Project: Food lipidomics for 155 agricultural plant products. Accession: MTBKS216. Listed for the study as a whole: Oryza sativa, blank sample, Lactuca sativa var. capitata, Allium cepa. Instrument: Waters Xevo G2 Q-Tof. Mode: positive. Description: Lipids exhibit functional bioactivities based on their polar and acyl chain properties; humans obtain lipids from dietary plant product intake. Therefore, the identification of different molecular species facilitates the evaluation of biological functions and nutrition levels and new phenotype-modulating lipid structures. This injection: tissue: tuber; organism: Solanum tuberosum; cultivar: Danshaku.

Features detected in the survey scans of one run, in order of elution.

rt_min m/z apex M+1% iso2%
3.81 427.378 6.2e3 - -
3.81 764.543 2.6e3 43 15
3.81 315.253 1.1e3 - -
3.81 169.134 9.8e2 - -
3.83 738.509 4.5e4 41 -
3.83 742.540 8.0e3 50 17
3.83 838.610 3.9e3 41 -
3.83 747.518 1.8e3 - -
3.83 861.560 1.2e3 - -
3.83 1561.121 1.1e3 - -
3.85 932.633 1.5e4 60 -
3.85 730.539 6.8e3 50 -
3.85 1096.709 3.7e3 - -
3.85 768.557 3.5e3 58 10
3.85 728.529 1.6e3 - -
3.85 838.579 1.6e3 - -
3.85 741.523 1.1e3 - -
3.85 688.501 9.2e2 - -
3.91 958.649 8.7e4 58 19
3.91 617.515 3.8e3 - -
3.95 714.509 1.3e4 - -
3.95 814.614 2.2e3 60 -
3.98 756.554 2.5e5 47 13
3.98 794.578 8.3e4 51 14
3.98 714.506 4.3e4 49 12
3.98 616.500 6.5e3 - -
3.98 1470.061 2.5e3 - -
3.98 1496.055 2.2e3 - -
3.98 1512.105 1.6e3 - -
3.98 597.489 1.3e3 - -
3.98 797.575 1.0e3 - -
3.98 797.608 9.7e2 - -
4.01 782.569 3.8e5 50 15
4.01 744.553 9.7e3 44 12
4.01 1539.126 3.4e3 - -
4.01 1498.099 1.1e3 - -
4.04 740.523 7.7e4 48 13
4.04 840.622 3.9e3 41 16
4.04 841.607 1.6e3 - -
4.04 704.518 1.4e3 - -
4.04 599.500 1.3e3 - -
4.07 934.647 4.5e4 54 17
4.07 593.512 1.7e3 - -
4.09 939.602 6.3e3 53 16
4.12 732.550 2.0e3 40 -
4.13 808.581 1.5e3 - -
4.15 770.573 8.3e3 47 13
4.19 758.569 4.7e5 47 13
4.19 716.522 1.1e5 45 -
4.19 796.593 9.4e4 49 3
4.19 617.515 1.4e4 - -
4.19 1433.055 6.1e3 - -
4.19 1516.136 4.7e3 99 -
4.19 719.521 2.0e3 - -
4.19 599.502 1.9e3 - -
4.19 575.502 1.5e3 - -
4.19 1497.103 1.5e3 - -
4.19 1539.136 1.4e3 - -
4.23 1475.095 8.4e3 38 -
4.23 960.663 7.6e3 66 20
4.23 816.623 4.4e3 45 12
4.23 837.625 1.5e3 - -
4.30 936.662 8.6e2 - -
4.31 630.509 9.3e3 45 -
4.33 613.481 1.6e3 - -
4.33 814.558 1.1e3 - -
4.34 816.633 1.4e3 - -
4.35 391.285 1.4e3 - -
4.35 635.473 8.8e2 - -
4.37 742.538 7.5e3 46 15
4.37 779.561 9.2e2 - -
4.38 784.584 4.6e4 47 16
4.38 772.588 1.4e4 49 13
4.38 811.604 1.2e3 - -
4.38 593.509 1.1e3 - -
4.41 730.540 1.7e3 - -
4.43 962.679 2.7e4 52 17
4.43 967.634 7.8e3 - -
4.43 734.567 2.2e3 - -
4.43 969.642 1.4e3 - -
4.45 798.605 2.5e3 48 -
4.47 718.539 1.4e3 40 -
4.50 761.588 4.4e3 27 -
4.52 817.580 1.7e3 - -
4.55 646.541 2.1e3 57 -
4.57 632.524 3.0e4 39 10
4.57 674.567 4.1e3 36 9
4.57 637.477 2.7e3 - -
4.57 660.554 1.9e3 40 -
4.57 673.547 1.2e3 - -
4.57 712.484 9.0e2 27 -
4.58 653.460 9.3e2 41 -
4.60 744.553 2.2e4 47 14
4.60 615.498 4.0e3 41 9
4.60 597.488 1.4e3 - -
4.60 766.535 1.1e3 - -
4.63 598.490 1.3e3 - -
4.66 786.597 7.7e4 53 14
4.67 595.584 2.2e3 - -
4.68 537.534 1.3e4 34 -
